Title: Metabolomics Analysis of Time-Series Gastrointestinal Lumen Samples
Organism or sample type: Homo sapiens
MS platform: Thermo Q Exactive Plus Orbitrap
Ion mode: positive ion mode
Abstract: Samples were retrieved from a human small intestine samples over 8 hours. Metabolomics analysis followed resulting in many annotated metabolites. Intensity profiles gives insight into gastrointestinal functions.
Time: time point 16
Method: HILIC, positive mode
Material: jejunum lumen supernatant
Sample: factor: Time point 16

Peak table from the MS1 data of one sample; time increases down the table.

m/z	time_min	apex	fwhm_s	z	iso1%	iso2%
382.2595	4.64	3.4e5	7	-	-	-
88.1123	4.65	1.2e6	5	-	-	-
300.2178	4.65	1.1e6	6	1	22	-
356.2440	4.65	8.7e5	6	1	18	-
251.0491	4.66	1.5e6	9	-	-	-
319.1295	4.66	2.9e5	35	-	-	-
69.0449	4.67	2.2e6	2	1	5	-
205.0436	4.68	1.5e6	10	-	-	-
123.1000	4.68	9.9e5	13	-	-	-
336.2176	4.68	3.5e5	5	-	-	-
144.9825	4.69	2.2e6	17	1	5	-
252.1171	4.69	1.0e6	8	-	-	-
361.2858	4.69	8.7e5	2	1	20	-
413.1109	4.69	6.5e5	4	1	24	-
132.0684	4.69	4.8e5	7	-	-	-
88.1123	4.70	1.4e6	3	-	-	-
329.1756	4.70	6.9e5	7	1	21	-
142.1230	4.70	5.3e5	4	-	-	-
100.1123	4.70	5.1e5	7	-	-	-
141.0007	4.71	2.6e6	21	-	-	-
270.1277	4.71	2.3e6	7	1	12	3
208.0577	4.71	4.9e5	6	-	-	-
377.1717	4.71	3.5e5	3	1	30	-
312.2178	4.71	3.5e5	7	1	16	-
314.1176	4.71	2.8e5	9	-	-	-
102.1280	4.71	2.1e6	25	-	-	-
77.0388	4.71	1.6e6	8	-	-	-
223.0542	4.71	1.0e6	11	-	-	-
214.1022	4.71	9.5e5	36	-	-	-
214.0327	4.71	6.4e5	10	1	9	-
124.0872	4.71	4.6e5	12	-	-	-
363.2034	4.71	3.0e5	9	-	-	-
283.1229	4.71	2.9e5	7	-	-	-
328.1187	4.73	1.4e6	5	1	21	-
166.0867	4.73	1.3e6	7	-	-	-
303.1711	4.73	6.1e5	8	-	-	-
79.0214	4.73	2.6e5	33	-	-	-
550.3424	4.74	5.8e5	4	1	22	-
279.1346	4.74	5.7e5	5	1	11	-
324.1926	4.74	4.9e5	5	-	-	-
84.0639	4.74	3.6e5	42	-	-	-
227.1032	4.75	1.2e6	4	1	13	-
92.0371	4.75	2.6e5	2	-	-	-
144.9825	4.76	2.4e6	7	-	-	-
74.0966	4.76	1.6e6	9	-	-	-
88.1123	4.76	1.3e6	8	-	-	-
217.1550	4.76	5.9e5	6	-	-	-
333.1565	4.76	5.1e5	5	-	-	-
95.0623	4.76	3.7e5	2	-	-	-
288.2178	4.76	2.6e5	5	-	-	-
118.0865	4.77	3.6e5	37	-	-	-
150.0917	4.78	9.8e5	8	-	-	-
361.2858	4.78	4.1e5	3	1	31	-
300.2907	4.78	3.2e5	3	-	-	-
103.9558	4.78	3.1e5	13	-	-	-
102.1280	4.78	2.0e6	4	-	-	-
146.9807	4.78	1.1e6	15	1	4	-
95.0623	4.78	4.8e5	2	-	-	-
111.0555	4.78	3.3e5	19	-	-	-
80.0496	4.78	3.1e5	9	-	-	-
330.2647	4.78	2.8e5	3	-	-	-
429.1057	4.78	2.7e5	7	-	-	-
214.1467	4.80	6.2e5	11	-	-	-
576.3579	4.80	4.3e5	3	-	-	-
176.1286	4.80	4.1e5	4	-	-	-
60.0641	4.80	3.1e5	6	-	-	-
585.2720	4.81	1.0e6	3	1	36	-
347.1247	4.81	9.2e5	3	1	25	-
310.2021	4.81	8.9e5	6	1	23	-
655.2782	4.81	7.9e5	3	1	35	-
230.1183	4.81	6.4e5	6	-	-	-
274.2748	4.81	5.5e5	15	-	-	-
180.1024	4.81	4.3e5	18	-	-	-
116.1436	4.81	3.7e5	27	-	-	-
584.2637	4.81	2.8e5	2	-	-	-
257.1139	4.81	2.3e6	4	1	11	-
444.3116	4.81	4.0e5	4	-	-	-
491.2283	4.81	2.9e5	6	1	42	-
515.3163	4.81	2.6e5	3	-	-	-
268.2641	4.83	8.0e5	2	-	-	-
735.5897	4.83	4.6e5	2	-	-	-
497.3867	4.83	3.5e5	4	-	-	-
706.4290	4.83	3.2e5	3	-	-	-
656.3747	4.84	4.8e5	3	1	44	-
178.1232	4.84	3.6e5	5	-	-	-
472.3044	4.84	2.1e6	10	1	25	-
750.4337	4.84	4.2e5	2	-	-	-
488.2786	4.84	3.1e5	3	-	-	-
312.2179	4.84	2.6e5	4	-	-	-
119.0688	4.86	3.7e5	191	-	-	-
121.1015	4.87	5.4e5	2	-	-	-
433.4818	4.87	4.9e5	6	-	-	-
92.0577	4.87	4.8e5	6	-	-	-
77.0387	4.87	2.1e6	17	-	-	-
108.3264	4.87	1.5e6	9	-	-	-
450.1397	4.87	1.3e6	4	-	-	-
143.0859	4.87	7.2e5	5	-	-	-
110.2927	4.87	3.2e5	10	-	-	-
135.1172	4.87	2.7e5	3	-	-	-
129.0701	4.88	1.5e6	5	-	-	-
